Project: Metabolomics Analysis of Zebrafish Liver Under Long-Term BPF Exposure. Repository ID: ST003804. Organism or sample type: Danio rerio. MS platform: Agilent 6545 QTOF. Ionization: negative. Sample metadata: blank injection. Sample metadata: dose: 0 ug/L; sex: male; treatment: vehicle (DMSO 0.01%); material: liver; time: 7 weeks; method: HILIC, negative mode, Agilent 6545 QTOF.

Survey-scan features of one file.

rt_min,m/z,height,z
8.05,117.0,2.8e2,-
8.09,143.9,2.6e2,-
8.34,167.0,2.8e2,-
8.40,339.9,2.7e2,-
8.45,85.0,2.7e2,-
8.70,143.1,2.8e2,-
9.45,339.9,2.5e2,-
9.68,143.1,2.7e2,-
10.26,133.0,2.8e2,-
10.56,85.0,2.4e2,-
10.82,85.0,2.5e2,-
11.74,85.0,2.5e2,-
11.85,115.1,2.8e2,-
12.12,250.0,2.6e2,-
13.54,143.1,2.7e2,-
13.64,293.2,2.8e2,-
15.23,97.0,2.7e2,-
15.50,337.9,2.4e2,-
15.95,107.9,2.4e2,-
16.16,103.0,2.6e2,-
16.46,491.0,2.6e2,-
16.58,179.0,2.7e2,-
17.23,491.0,2.7e2,-
17.48,246.0,2.7e2,-
17.50,415.0,2.5e2,-
18.12,246.0,2.7e2,-
18.42,325.0,2.5e2,-
18.93,325.0,2.5e2,-
19.03,246.0,2.6e2,-
19.22,491.0,2.8e2,-
19.60,95.0,2.8e2,-
19.73,491.0,2.7e2,-
20.25,281.0,2.6e2,-
20.43,491.0,2.4e2,-
20.65,196.0,2.6e2,-
20.93,91.0,2.5e2,-
20.95,246.0,2.7e2,-
21.32,246.0,2.6e2,-
21.42,265.0,2.7e2,-
22.07,196.0,2.7e2,-
23.19,246.0,2.6e2,-
23.30,95.0,2.8e2,-
23.57,246.0,2.8e2,-
23.67,957.0,2.7e2,-
